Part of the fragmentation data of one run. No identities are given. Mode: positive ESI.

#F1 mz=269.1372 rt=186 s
123.0798 5
134.0622 7
141.0479 6
165.1296 5
173.1268 5
183.8869 5
188.9738 5
215.0991 5
219.0164 6
222.0488 6
231.1348 8
237.0910 5
267.1940 6
269.1358 100

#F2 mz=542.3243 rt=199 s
109.9226 6
155.0707 6
177.1409 6
226.9544 6
228.9707 7
236.2554 6
270.9856 6
283.1511 100
284.1544 17
285.1590 10
348.3863 6
363.0965 6
524.2498 6
526.2430 7

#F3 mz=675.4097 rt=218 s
155.0710 9
159.1139 9
297.1681 100
298.1750 31
317.0401 11
323.2218 11
330.0269 10
341.2045 23
342.2112 11
401.0925 11
401.2282 62
402.2323 17
403.2397 9
415.2535 10

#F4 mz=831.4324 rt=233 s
200.9522 7
288.1709 8
324.0273 7
415.2534 10
417.2133 8
426.8347 7
436.3484 7
437.1943 100
438.1988 41
439.2016 22
440.2015 14
453.1672 9
467.2763 10
608.9848 7

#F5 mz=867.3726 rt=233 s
245.7397 6
316.7530 6
355.9786 6
437.1897 6
438.1920 12
452.9404 8
453.1690 100
454.1669 41
455.1669 11
456.1666 9
456.8380 6
502.1756 7
544.7787 6
645.8357 6

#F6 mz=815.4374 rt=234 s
106.0653 8
156.9897 9
241.1615 16
370.6859 9
376.6605 8
381.0068 8
399.2064 20
401.2339 10
402.2374 9
417.2222 15
437.1926 100
438.1916 15
439.1973 11
715.4577 8

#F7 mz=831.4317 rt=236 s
270.9949 3
293.1690 3
307.7118 3
416.1920 3
417.2210 3
437.1206 5
437.1934 100
438.1953 43
439.2010 11
441.2267 3
453.1653 3
526.9134 3
727.0236 3
804.5269 3

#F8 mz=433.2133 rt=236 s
118.0746 47
119.0850 100
120.0857 39
126.0666 37
133.0753 54
135.0755 39
147.0816 41
149.0602 47
196.1261 39
269.1992 45
329.2139 38
367.1536 47
405.4287 38
415.2092 43

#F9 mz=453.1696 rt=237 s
239.1546 5
262.0696 7
275.0958 5
299.1902 6
327.3999 7
353.6879 6
355.1904 5
384.8621 8
395.1595 6
397.9218 5
431.0224 6
439.7932 7
453.1676 100

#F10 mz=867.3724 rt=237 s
93.0510 1
226.9539 2
244.2692 1
253.8802 1
269.8069 2
281.3366 1
409.7681 2
437.1884 4
438.1946 2
453.1681 100
454.1709 33
455.1711 12
456.1761 2
546.4521 1

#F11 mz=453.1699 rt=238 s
98.1076 6
165.1576 5
239.1608 5
249.8469 4
253.1698 5
257.1570 4
264.1261 4
320.2836 4
356.0838 5
369.2463 4
413.0299 5
413.2645 4
415.0831 4
453.1673 100

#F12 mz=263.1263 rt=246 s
105.0735 8
113.0599 7
117.0324 6
120.0465 6
125.0142 7
131.0855 5
158.8329 6
162.8918 6
189.0640 6
221.1519 100
222.1523 28
239.1611 9
245.0602 6
263.1299 6

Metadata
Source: Cyanobacteria
Instrument: maXis
Sample: method: maXis instrument
Title: Cyanobacterial collection Plate31
MassIVE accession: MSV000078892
